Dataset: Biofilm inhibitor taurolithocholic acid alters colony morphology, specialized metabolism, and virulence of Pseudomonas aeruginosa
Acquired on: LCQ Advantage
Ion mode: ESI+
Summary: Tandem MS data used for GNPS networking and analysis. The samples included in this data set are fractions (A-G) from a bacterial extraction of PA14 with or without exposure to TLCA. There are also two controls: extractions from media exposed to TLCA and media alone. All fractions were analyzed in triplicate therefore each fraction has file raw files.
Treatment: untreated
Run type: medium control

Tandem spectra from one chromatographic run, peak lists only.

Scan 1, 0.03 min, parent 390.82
BIG PEAKS [above 20% of base peak]: 148.86; 278.64; 166.68
MID-SIZE PEAKS [5-20%]: 260.50; 259.85
SMALL PEAKS [below 5%]: 112.52

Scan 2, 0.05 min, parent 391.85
BIG PEAKS [above 20% of base peak]: 278.67; 260.35; 148.86; 166.64
MID-SIZE PEAKS [5-20%]: 259.35; 112.49
SMALL PEAKS [below 5%]: 277.83; 279.72

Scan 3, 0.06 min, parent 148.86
BIG PEAKS [above 20% of base peak]: 148.83
MID-SIZE PEAKS [5-20%]: 72.51; 130.55
SMALL PEAKS [below 5%]: 106.82; 147.14

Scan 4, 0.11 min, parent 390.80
BIG PEAKS [above 20% of base peak]: 148.85; 278.66; 166.68; 260.40
MID-SIZE PEAKS [5-20%]: 112.44
SMALL PEAKS [below 5%]: 259.63

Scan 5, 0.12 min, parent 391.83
BIG PEAKS [above 20% of base peak]: 278.64; 148.87; 260.49; 166.73
MID-SIZE PEAKS [5-20%]: 259.75; 112.57
SMALL PEAKS [below 5%]: 277.97; 166.11; 258.87

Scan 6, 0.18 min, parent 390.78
BIG PEAKS [above 20% of base peak]: 148.87; 278.67; 166.68; 260.43
MID-SIZE PEAKS [5-20%]: 259.47
SMALL PEAKS [below 5%]: 112.56; 278.01

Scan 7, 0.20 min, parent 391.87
BIG PEAKS [above 20% of base peak]: 278.63; 148.87; 260.43; 166.66
MID-SIZE PEAKS [5-20%]: 259.70; 277.60; 112.52
SMALL PEAKS [below 5%]: 279.75; 259.00; 258.13

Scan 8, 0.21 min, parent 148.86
BIG PEAKS [above 20% of base peak]: 148.84
SMALL PEAKS [below 5%]: 129.65; 106.58; 130.74; 108.19; 70.88

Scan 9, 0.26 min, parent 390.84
BIG PEAKS [above 20% of base peak]: 148.85; 278.66; 166.64; 260.37
SMALL PEAKS [below 5%]: 277.95; 259.06; 112.57; 259.71; 257.91

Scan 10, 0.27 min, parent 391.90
BIG PEAKS [above 20% of base peak]: 278.62; 148.85; 260.40; 166.68
MID-SIZE PEAKS [5-20%]: 259.42
SMALL PEAKS [below 5%]: 112.65; 277.84; 258.52

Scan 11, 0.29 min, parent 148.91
BIG PEAKS [above 20% of base peak]: 148.84
MID-SIZE PEAKS [5-20%]: 131.63
SMALL PEAKS [below 5%]: 104.74; 130.66; 122.05; 105.94

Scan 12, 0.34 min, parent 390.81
BIG PEAKS [above 20% of base peak]: 148.87; 278.63; 166.63; 260.50
MID-SIZE PEAKS [5-20%]: 259.84
SMALL PEAKS [below 5%]: 112.54; 259.10; 277.26

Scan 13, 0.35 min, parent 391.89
BIG PEAKS [above 20% of base peak]: 278.68; 148.88; 260.39; 166.71
MID-SIZE PEAKS [5-20%]: 277.94; 259.42; 112.51
SMALL PEAKS [below 5%]: 279.54; 257.80; 149.88; 258.54

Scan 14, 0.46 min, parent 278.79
BIG PEAKS [above 20% of base peak]: 204.57; 148.90; 166.58; 203.51; 279.09
MID-SIZE PEAKS [5-20%]: 250.73; 260.70
SMALL PEAKS [below 5%]: 217.91; 172.93

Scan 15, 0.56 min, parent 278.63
BIG PEAKS [above 20% of base peak]: 166.55; 204.50; 148.90; 278.86; 259.78; 233.98; 260.65
MID-SIZE PEAKS [5-20%]: 122.05; 214.68; 261.53; 203.23; 245.84; 180.76; 211.42; 170.50

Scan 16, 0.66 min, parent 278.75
BIG PEAKS [above 20% of base peak]: 204.60; 166.64; 148.72; 278.88
MID-SIZE PEAKS [5-20%]: 233.94; 231.43; 260.86; 249.95; 245.37; 250.87; 246.91
SMALL PEAKS [below 5%]: 146.89; 222.61; 220.86; 122.82; 132.79; 236.69

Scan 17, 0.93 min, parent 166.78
BIG PEAKS [above 20% of base peak]: 148.80; 166.84
MID-SIZE PEAKS [5-20%]: 149.74; 138.54; 120.76; 106.51
SMALL PEAKS [below 5%]: 104.78; 96.77; 124.82; 139.54; 147.87; 103.81; 80.70; 93.01

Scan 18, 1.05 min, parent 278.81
BIG PEAKS [above 20% of base peak]: 204.52; 166.58; 148.86
MID-SIZE PEAKS [5-20%]: 278.95; 260.36; 261.02; 203.60; 246.95; 220.75; 232.57; 98.72; 276.30; 159.64; 140.48; 250.56
SMALL PEAKS [below 5%]: 178.16; 194.63

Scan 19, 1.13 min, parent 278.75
BIG PEAKS [above 20% of base peak]: 204.49; 148.75; 166.69; 260.66; 278.90
MID-SIZE PEAKS [5-20%]: 262.15; 197.09; 222.55
SMALL PEAKS [below 5%]: 276.92; 220.75; 251.03

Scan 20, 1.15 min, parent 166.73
BIG PEAKS [above 20% of base peak]: 148.82; 166.82
MID-SIZE PEAKS [5-20%]: 104.72; 149.60; 94.97; 120.95
SMALL PEAKS [below 5%]: 138.50; 148.06; 110.75; 108.23

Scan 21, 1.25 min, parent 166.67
BIG PEAKS [above 20% of base peak]: 166.81; 148.87
MID-SIZE PEAKS [5-20%]: 138.08; 104.68; 138.93
SMALL PEAKS [below 5%]: 164.03; 70.47; 106.42; 96.84; 110.85; 147.57

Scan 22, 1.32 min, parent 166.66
BIG PEAKS [above 20% of base peak]: 148.80; 166.75
MID-SIZE PEAKS [5-20%]: 104.72; 83.73; 149.68
SMALL PEAKS [below 5%]: 138.74; 106.70; 137.78; 120.83

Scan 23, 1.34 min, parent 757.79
BIG PEAKS [above 20% of base peak]: 298.44; 502.67; 428.75; 358.44
MID-SIZE PEAKS [5-20%]: 280.81; 414.75; 354.75; 344.43; 266.63; 282.56; 357.32
SMALL PEAKS [below 5%]: 284.77; 297.55; 264.78; 740.83; 324.94; 757.70

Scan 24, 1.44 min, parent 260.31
BIG PEAKS [above 20% of base peak]: 224.70; 259.92; 242.15; 232.89; 242.77; 182.54; 185.82; 124.75
MID-SIZE PEAKS [5-20%]: 227.71; 223.45; 184.04; 203.53; 138.71; 140.62; 213.66; 129.71
SMALL PEAKS [below 5%]: 205.66; 206.70

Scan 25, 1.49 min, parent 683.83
BIG PEAKS [above 20% of base peak]: 428.69; 358.41
MID-SIZE PEAKS [5-20%]: 683.84; 354.63
SMALL PEAKS [below 5%]: 372.22; 294.36; 386.36; 562.68; 268.47; 340.72; 650.12; 298.37; 280.40

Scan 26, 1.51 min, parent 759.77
BIG PEAKS [above 20% of base peak]: 298.45; 502.67; 299.44; 504.71; 503.63; 429.70; 428.74; 741.55; 358.44
MID-SIZE PEAKS [5-20%]: 300.36; 282.16; 280.90; 415.46; 360.41; 359.45; 521.16; 430.70; 416.87; 284.63; 266.76; 296.86; 354.64
SMALL PEAKS [below 5%]: 268.80; 517.70; 342.31; 283.59; 267.73; 264.91; 369.98

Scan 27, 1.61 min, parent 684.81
BIG PEAKS [above 20% of base peak]: 428.66; 429.73
MID-SIZE PEAKS [5-20%]: 354.77; 358.35; 355.74; 666.55; 684.94; 444.82
SMALL PEAKS [below 5%]: 359.40; 282.31

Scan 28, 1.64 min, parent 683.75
BIG PEAKS [above 20% of base peak]: 428.75; 358.41
MID-SIZE PEAKS [5-20%]: 683.76; 354.77; 284.71; 237.97
SMALL PEAKS [below 5%]: 414.97; 340.75; 330.52; 353.70; 222.50; 446.65; 244.67

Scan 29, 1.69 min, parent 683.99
BIG PEAKS [above 20% of base peak]: 428.70; 683.77
MID-SIZE PEAKS [5-20%]: 358.23; 354.65
SMALL PEAKS [below 5%]: 666.35; 429.37

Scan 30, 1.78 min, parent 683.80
BIG PEAKS [above 20% of base peak]: 428.78; 358.44
MID-SIZE PEAKS [5-20%]: 354.77; 428.16; 683.69
SMALL PEAKS [below 5%]: 666.74; 284.60; 298.49; 238.49; 357.55; 370.68

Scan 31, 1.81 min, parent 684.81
BIG PEAKS [above 20% of base peak]: 428.77; 429.81; 358.40
MID-SIZE PEAKS [5-20%]: 359.48; 354.88; 342.04; 684.73
SMALL PEAKS [below 5%]: 238.55; 666.34; 355.75; 683.12; 445.90

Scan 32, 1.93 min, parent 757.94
BIG PEAKS [above 20% of base peak]: 502.70; 298.29; 428.71; 358.45; 280.83
MID-SIZE PEAKS [5-20%]: 757.70; 354.85; 266.71; 414.67; 282.54
SMALL PEAKS [below 5%]: 268.74; 300.50; 740.68; 428.10; 284.63; 356.40; 264.71; 325.12; 344.40; 340.77; 518.67

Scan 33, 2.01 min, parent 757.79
BIG PEAKS [above 20% of base peak]: 298.47; 502.64; 428.74; 358.38
MID-SIZE PEAKS [5-20%]: 282.51; 280.83; 414.53; 266.86; 354.89; 264.81
SMALL PEAKS [below 5%]: 740.41; 297.77; 757.87; 502.01; 370.90; 284.64; 268.69; 717.20

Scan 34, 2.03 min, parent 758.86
BIG PEAKS [above 20% of base peak]: 502.68; 298.38; 428.70; 503.72
MID-SIZE PEAKS [5-20%]: 358.43; 299.48; 429.76; 740.54; 280.80; 359.49; 266.73; 282.16; 414.66; 354.87; 284.73; 415.64
SMALL PEAKS [below 5%]: 724.24; 357.17; 325.47; 296.82; 741.76; 758.82; 340.67; 518.70; 444.83; 249.02; 430.69

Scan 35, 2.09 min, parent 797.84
BIG PEAKS [above 20% of base peak]: 753.60; 778.95; 737.05; 780.15; 733.46; 686.36; 577.84; 469.05; 655.94; 744.91; 613.78; 766.13; 722.14; 405.93
MID-SIZE PEAKS [5-20%]: 524.19; 765.09; 438.98; 680.42; 768.93; 527.20; 747.22

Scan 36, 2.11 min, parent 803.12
BIG PEAKS [above 20% of base peak]: 412.94
MID-SIZE PEAKS [5-20%]: 802.97; 778.99; 689.40; 449.03; 782.36
SMALL PEAKS [below 5%]: 427.82; 785.23; 715.03; 593.29; 552.12; 770.92

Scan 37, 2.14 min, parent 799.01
BIG PEAKS [above 20% of base peak]: 799.25; 662.93; 555.12; 415.60; 656.08; 709.53; 670.28
MID-SIZE PEAKS [5-20%]: 621.29; 755.03; 564.15; 688.02; 356.96
SMALL PEAKS [below 5%]: 666.71

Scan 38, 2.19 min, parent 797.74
BIG PEAKS [above 20% of base peak]: 534.22; 780.10; 624.11; 455.74; 739.15; 553.94; 449.65; 658.95; 376.06; 764.96; 770.18; 322.64; 595.22
MID-SIZE PEAKS [5-20%]: 779.13; 617.62

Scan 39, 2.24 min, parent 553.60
BIG PEAKS [above 20% of base peak]: 325.86; 421.87; 420.77
MID-SIZE PEAKS [5-20%]: 534.98; 411.07; 342.92; 344.05; 243.99; 403.21; 327.01; 438.86; 440.58; 396.91; 481.28; 348.59; 324.91; 293.93; 473.80; 478.82; 279.85; 460.74; 509.41
SMALL PEAKS [below 5%]: 381.96; 332.96; 218.12; 244.88; 544.76; 454.11; 463.99; 305.02; 403.89; 309.95; 536.13; 408.06; 424.79; 387.85

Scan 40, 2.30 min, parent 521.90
BIG PEAKS [above 20% of base peak]: 522.12; 409.85; 395.42; 465.93; 478.14
MID-SIZE PEAKS [5-20%]: 489.07; 453.55; 275.79; 390.57; 358.82
SMALL PEAKS [below 5%]: 503.26
